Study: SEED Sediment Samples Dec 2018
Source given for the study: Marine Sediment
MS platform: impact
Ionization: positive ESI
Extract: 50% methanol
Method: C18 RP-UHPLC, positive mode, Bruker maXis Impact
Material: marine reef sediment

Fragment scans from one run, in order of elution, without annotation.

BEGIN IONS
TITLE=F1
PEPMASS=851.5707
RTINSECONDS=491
851.4297 8
851.5701 999
END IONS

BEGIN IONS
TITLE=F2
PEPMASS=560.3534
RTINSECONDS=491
309.2787 32
310.2830 6
560.3537 999
END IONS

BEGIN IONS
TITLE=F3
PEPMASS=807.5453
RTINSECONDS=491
807.5447 999
END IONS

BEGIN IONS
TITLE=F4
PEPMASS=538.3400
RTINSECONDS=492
200.9506 16
309.2785 38
310.2845 9
538.3400 999
END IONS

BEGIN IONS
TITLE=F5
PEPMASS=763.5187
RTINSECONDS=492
763.5182 999
END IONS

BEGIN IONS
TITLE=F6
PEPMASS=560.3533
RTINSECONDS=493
80.9496 14
90.9757 11
158.9618 15
309.2772 42
560.3527 999
END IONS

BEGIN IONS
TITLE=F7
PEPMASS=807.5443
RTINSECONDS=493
158.9638 14
200.9516 20
216.9196 16
226.9538 15
264.9276 10
774.4749 8
805.0343 8
807.5453 999
END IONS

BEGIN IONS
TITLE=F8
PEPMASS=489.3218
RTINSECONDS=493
82.9449 119
90.9772 133
158.9645 140
226.9519 177
309.2801 513
487.3325 100
487.3628 114
489.3189 999
END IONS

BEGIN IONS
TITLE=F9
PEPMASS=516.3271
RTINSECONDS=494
309.2797 33
310.2831 8
516.3268 999
END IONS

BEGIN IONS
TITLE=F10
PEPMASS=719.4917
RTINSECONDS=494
719.4921 999
END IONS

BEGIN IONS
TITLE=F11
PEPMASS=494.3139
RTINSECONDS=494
309.2798 45
310.2817 12
494.3135 999
END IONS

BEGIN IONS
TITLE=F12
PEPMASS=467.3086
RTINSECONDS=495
467.2313 153
467.3068 999
END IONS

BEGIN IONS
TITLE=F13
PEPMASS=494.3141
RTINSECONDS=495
90.9784 8
309.2791 25
310.2787 12
494.3125 999
END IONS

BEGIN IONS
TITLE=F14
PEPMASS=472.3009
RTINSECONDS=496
200.9517 83
309.2806 53
472.2998 999
END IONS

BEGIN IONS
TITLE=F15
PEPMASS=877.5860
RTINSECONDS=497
877.5858 999
END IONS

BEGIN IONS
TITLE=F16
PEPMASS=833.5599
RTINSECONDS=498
833.5595 999
END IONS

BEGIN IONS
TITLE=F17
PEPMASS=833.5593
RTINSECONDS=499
833.5593 999
END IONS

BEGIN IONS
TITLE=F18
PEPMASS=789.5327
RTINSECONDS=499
789.5329 999
END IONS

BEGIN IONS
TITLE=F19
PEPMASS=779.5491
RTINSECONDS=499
133.0868 6
309.2784 40
779.5491 999
END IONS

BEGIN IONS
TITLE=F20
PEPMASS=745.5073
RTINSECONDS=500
745.5070 999
END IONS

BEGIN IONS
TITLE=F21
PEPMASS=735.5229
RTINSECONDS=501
200.9513 6
309.2781 18
735.5230 999
END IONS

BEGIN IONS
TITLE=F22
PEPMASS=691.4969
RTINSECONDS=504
158.9630 6
216.9214 9
226.9521 25
691.4971 999
END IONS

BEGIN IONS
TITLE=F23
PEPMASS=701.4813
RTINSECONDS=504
90.9749 26
158.9634 57
226.9496 101
264.9323 22
699.4397 71
699.9483 72
701.4810 999
END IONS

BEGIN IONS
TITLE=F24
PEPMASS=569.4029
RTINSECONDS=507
90.9772 97
158.9623 106
184.8893 53
226.9517 149
567.3618 41
567.8572 71
569.4011 999
END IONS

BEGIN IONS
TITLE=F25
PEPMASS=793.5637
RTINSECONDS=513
200.9555 18
226.9530 51
264.9297 18
437.1907 21
790.5435 32
793.5637 999
END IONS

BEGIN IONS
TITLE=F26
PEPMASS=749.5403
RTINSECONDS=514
90.9773 12
158.9624 14
200.9527 26
216.9233 16
218.9207 7
226.9514 25
342.8656 11
410.8440 10
746.5035 7
747.5079 7
749.5378 999
END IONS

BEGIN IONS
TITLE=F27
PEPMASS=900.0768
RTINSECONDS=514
90.9780 33
158.9656 75
200.9527 43
216.9190 48
226.9494 197
352.9077 56
420.8931 46
488.8932 35
900.0789 999
END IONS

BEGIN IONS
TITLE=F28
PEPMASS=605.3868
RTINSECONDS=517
64.9771 23
200.9519 165
311.2967 21
336.9276 18
603.4215 19
605.3860 999
END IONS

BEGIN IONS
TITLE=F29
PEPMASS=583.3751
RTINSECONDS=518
128.9576 15
184.8881 14
200.9528 15
311.3040 13
583.3740 999
END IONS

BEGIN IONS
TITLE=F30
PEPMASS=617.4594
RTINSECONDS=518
125.9904 23
216.9212 22
288.9268 18
289.9435 36
290.9259 21
329.9580 16
331.9497 39
333.9475 18
351.9595 21
353.9650 15
373.9633 16
393.9701 71
395.9666 22
413.9759 43
415.9725 62
455.9862 72
457.9829 22
475.9950 98
477.9881 147
478.9788 17
540.0059 375
541.0171 18
558.0172 168
583.3732 122
583.8760 58
584.3724 25
614.3889 16
617.4591 999
END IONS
